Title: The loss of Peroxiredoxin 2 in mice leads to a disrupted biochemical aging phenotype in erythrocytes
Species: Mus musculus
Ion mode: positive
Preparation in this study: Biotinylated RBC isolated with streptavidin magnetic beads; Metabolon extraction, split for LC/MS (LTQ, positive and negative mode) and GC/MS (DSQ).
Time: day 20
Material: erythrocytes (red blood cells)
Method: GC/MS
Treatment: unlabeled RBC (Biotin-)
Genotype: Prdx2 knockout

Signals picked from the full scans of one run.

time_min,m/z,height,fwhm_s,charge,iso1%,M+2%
17.39,203.2,7.0e4,3,-,-,-
17.39,252.0,6.5e4,2,-,-,-
17.39,278.9,6.5e4,7,-,-,-
17.40,340.2,1.1e5,2,-,-,-
17.40,118.6,7.8e4,2,-,-,-
17.40,177.1,1.0e5,1,-,-,-
17.40,265.8,7.5e4,2,-,-,-
17.41,190.1,7.8e4,4,-,-,-
17.41,323.3,7.1e4,1,-,-,-
17.41,189.2,6.4e4,4,-,-,-
17.41,194.1,9.0e4,6,-,-,-
17.41,415.1,1.1e5,3,-,-,-
17.42,311.4,2.6e5,2,1,34,-
17.42,204.8,1.0e5,1,-,-,-
17.42,294.9,7.9e4,1,-,-,-
17.42,57.1,7.9e4,2,-,-,-
17.42,69.1,6.5e4,2,-,-,-
17.42,205.6,1.7e5,1,-,-,-
17.42,329.1,8.8e4,2,-,-,-
17.42,177.4,8.3e4,2,-,-,-
17.43,132.7,1.6e5,2,-,-,-
17.43,134.2,7.7e4,3,-,-,-
17.43,135.0,1.2e5,3,1,15,25
17.43,310.9,8.7e4,3,-,-,-
17.44,367.3,7.8e4,2,-,-,-
17.44,251.1,1.1e5,1,-,-,-
17.44,357.1,7.5e4,1,-,-,-
17.46,205.1,1.7e5,6,-,-,-
17.46,266.2,1.2e5,1,-,-,-
17.46,119.3,8.2e4,2,-,-,-
17.46,176.0,6.5e4,2,-,-,-
17.46,265.1,2.0e5,3,-,-,-
17.46,96.8,8.2e4,4,-,-,-
17.46,145.7,6.4e4,1,-,-,-
17.46,280.4,1.3e5,3,-,-,-
17.46,204.2,1.2e5,1,-,-,-
17.47,72.2,2.2e5,2,-,-,-
17.47,340.2,1.2e5,3,-,-,-
17.47,161.1,7.8e4,1,-,-,-
17.48,239.1,7.5e4,2,-,-,-
